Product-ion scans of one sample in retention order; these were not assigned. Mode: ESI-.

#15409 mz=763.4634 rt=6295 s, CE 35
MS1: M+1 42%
over 10%: [717.136 485.246 249.172]

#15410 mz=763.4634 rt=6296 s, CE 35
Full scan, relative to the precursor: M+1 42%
over 10%: [718.239 717.088 485.192 250.258 249.225]
up to 10%: [746.523 745.845 703.643 486.258]

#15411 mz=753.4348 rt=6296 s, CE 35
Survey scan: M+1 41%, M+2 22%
over 10%: [717.379 716.421 709.145 689.792 685.839 685.180 431.084 381.891 333.211 313.261]

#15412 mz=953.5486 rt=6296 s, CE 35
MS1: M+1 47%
over 10%: [938.261 935.229 925.750 921.557 907.516 875.676 848.622 700.163 519.922 379.278]

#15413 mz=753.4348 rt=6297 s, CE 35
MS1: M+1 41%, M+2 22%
over 10%: [736.735 727.669 718.253 701.000 699.760 695.080 438.493 413.703 369.152 324.092]

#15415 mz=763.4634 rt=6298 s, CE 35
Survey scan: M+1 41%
over 10%: [718.124 717.237 485.105 250.286 249.216]
up to 10%: [746.582 745.733 486.107]

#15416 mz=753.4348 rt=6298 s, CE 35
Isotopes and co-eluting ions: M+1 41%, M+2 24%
over 10%: [735.485 717.266 716.137 709.760 696.592 695.806 692.655 689.383 465.494 249.248]

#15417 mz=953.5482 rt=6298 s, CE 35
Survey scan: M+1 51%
over 10%: [938.698 909.912 907.398 906.788 794.763 712.601 699.114 657.388 647.487 629.135]

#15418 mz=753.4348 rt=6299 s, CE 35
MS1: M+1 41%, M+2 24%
over 10%: [710.489 691.888 655.596 651.116 607.214 590.481 582.387 532.171 511.306 494.252]

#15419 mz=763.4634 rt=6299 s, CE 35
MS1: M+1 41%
over 10%: [719.145 487.068 486.187 251.293 250.276 249.125]
up to 10%: [747.705 746.695 729.517 485.290]

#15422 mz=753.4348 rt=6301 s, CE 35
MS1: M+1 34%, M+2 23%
over 10%: [723.445 711.699 708.424 696.604 695.710 686.839 594.469 551.390 432.774 351.056]

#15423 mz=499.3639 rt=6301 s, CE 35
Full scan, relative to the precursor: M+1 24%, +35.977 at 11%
over 10%: [261.236 255.241 243.093 187.108]
up to 10%: [481.494 169.092]

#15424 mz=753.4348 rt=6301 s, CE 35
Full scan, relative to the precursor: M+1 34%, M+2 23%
over 10%: [701.762]
up to 10%: [741.205 737.833 736.727 727.681 718.967 711.462 701.118 387.262 355.141]

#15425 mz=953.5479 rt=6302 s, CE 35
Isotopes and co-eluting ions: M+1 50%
over 10%: [937.793 908.373 895.715 880.813 873.777 865.804 852.141 714.531 699.645 676.090]

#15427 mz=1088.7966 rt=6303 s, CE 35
over 10%: [1043.736 1042.817 759.550 758.600 713.422]
up to 10%: [1061.512 1053.863 835.818 712.489 590.720]

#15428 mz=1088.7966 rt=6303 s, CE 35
over 10%: [1045.414 1044.641 1027.928]
up to 10%: [1006.646]

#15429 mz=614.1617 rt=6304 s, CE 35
over 10%: [542.301 529.708 245.205]

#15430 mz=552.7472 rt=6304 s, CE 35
over 10%: [509.090 508.416 507.424 506.395 478.700 285.929]

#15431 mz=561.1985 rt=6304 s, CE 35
over 10%: [530.679 516.776 189.048]

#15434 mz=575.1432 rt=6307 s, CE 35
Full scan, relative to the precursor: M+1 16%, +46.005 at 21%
over 10%: [531.129 501.148]
up to 10%: [519.301 487.027 457.304]

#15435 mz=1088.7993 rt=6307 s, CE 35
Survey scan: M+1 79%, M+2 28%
over 10%: [1066.535 1062.132 1052.954 1043.838 1043.110 999.365 897.261 759.468 758.510 715.755]

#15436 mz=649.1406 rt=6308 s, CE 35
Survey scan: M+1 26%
over 10%: [626.315 617.911 611.003 605.463 604.582 603.076 575.527 574.862 558.866 503.389]

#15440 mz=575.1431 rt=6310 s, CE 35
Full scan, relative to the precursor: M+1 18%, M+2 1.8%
over 10%: [531.117 501.128]
up to 10%: [519.115 457.306]

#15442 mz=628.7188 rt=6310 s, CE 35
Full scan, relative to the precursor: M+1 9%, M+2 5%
over 10%: [583.241 336.912]
up to 10%: [607.078 584.995 584.123 554.833 554.011 552.814 538.396 292.779]

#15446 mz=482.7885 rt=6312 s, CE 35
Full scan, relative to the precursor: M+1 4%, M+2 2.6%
over 10%: [336.811]
up to 10%: [438.825 292.911 190.877]

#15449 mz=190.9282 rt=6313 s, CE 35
over 10%: [146.850]

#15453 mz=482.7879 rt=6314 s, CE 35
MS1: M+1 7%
over 10%: [336.854]
up to 10%: [438.822 292.863 191.012]

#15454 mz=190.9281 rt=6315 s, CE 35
over 10%: [146.858]

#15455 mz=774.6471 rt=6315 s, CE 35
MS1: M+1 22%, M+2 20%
over 10%: [728.219 628.650 627.981 482.660]
up to 10%: [756.765 751.427 730.285 729.114 684.685 336.881]

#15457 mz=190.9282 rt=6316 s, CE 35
over 10%: [146.820]

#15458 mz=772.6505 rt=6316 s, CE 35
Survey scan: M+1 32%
over 10%: [628.494 336.898]
up to 10%: [759.016 752.291 731.616 730.324 728.227 715.123 684.586 626.524]

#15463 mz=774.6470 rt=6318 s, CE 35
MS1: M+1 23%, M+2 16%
over 10%: [730.643 684.558 628.512 482.689 336.919]
up to 10%: [746.311 742.939 739.001 727.728 626.406]

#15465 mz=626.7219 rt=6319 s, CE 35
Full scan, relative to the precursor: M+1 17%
over 10%: [605.721 604.147 598.481 588.383 583.508 582.485 580.166 552.756 536.759 480.739]

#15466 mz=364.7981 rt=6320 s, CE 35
over 10%: [334.794 320.846]
up to 10%: [352.936 347.191 343.384 342.063 322.124 320.041 247.011 218.810]

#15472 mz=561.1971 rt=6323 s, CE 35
over 10%: [552.374 547.414 542.823 539.326 537.946 530.650 529.807 517.918 517.182 514.951]

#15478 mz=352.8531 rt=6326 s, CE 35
over 10%: [307.954 221.076]
up to 10%: [337.073 333.903 322.770 317.391 263.902]

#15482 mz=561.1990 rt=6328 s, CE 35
over 10%: [543.031 539.138 532.696 529.507 517.985 516.765 504.608 495.347 489.055 472.169]

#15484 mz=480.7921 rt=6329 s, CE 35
over 10%: [463.962 462.333 459.231 436.738 435.883 434.970 406.831 336.960 334.884 334.139]

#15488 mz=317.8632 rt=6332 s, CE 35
over 10%: [299.892 287.927 273.822 171.953 127.929]
up to 10%: [309.255 297.057 271.791 269.777 257.822]

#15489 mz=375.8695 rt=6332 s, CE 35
over 10%: [357.738 331.936]
up to 10%: [367.073 347.781 346.158 339.181 330.749 329.988 287.898 229.867]

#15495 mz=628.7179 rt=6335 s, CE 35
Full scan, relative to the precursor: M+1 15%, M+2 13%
over 10%: [584.853 539.946 482.743 336.948]
up to 10%: [619.452 607.389 605.529 603.437 586.716 562.326]

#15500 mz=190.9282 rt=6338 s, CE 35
over 10%: [146.838]

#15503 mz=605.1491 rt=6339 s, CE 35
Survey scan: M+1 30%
over 10%: [583.016 563.127 561.781 560.642 545.262 473.280 269.147]
up to 10%: [591.893 533.754 443.012]

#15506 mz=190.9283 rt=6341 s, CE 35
over 10%: [146.938]

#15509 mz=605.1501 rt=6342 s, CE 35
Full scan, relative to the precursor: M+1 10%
over 10%: [589.678 563.398 561.694 560.621 560.001 545.214 530.664 514.672 473.243 269.111]

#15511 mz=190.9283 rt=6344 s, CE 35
over 10%: [146.850]

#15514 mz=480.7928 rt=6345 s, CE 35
over 10%: [458.420 451.229 450.248 445.417 436.747 435.682 389.760 354.161 336.914 334.811]

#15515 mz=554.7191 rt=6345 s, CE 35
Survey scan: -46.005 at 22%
over 10%: [532.161 480.789]
up to 10%: [541.259 533.120 518.777 510.583 509.418 497.875 466.836 409.026]

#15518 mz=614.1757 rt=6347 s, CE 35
over 10%: [596.025 591.394 570.536 569.781 544.889 541.136 538.421 523.828 507.970 467.908]

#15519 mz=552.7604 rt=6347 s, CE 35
over 10%: [543.962 534.631 530.659 526.018 523.207 521.755 516.096 510.015 508.574 478.889]

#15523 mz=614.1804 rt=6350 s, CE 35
over 10%: [595.434 588.297 586.652 580.426 579.248 569.711 551.699 523.855 507.718 467.965]

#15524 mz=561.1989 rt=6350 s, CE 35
over 10%: [534.530 533.661 524.592 505.118]

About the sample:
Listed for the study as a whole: Petroselinum crispum, blank sample
Acquired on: LTQ-FT (Thermo Fisher Scientific)
Sample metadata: tissue: shoot; treatment: cultivation shelf grown, 15N labeled; organism: Petroselinum crispum; cultivar: Paramount
Dataset: LC-MS analysis of parsley
Repository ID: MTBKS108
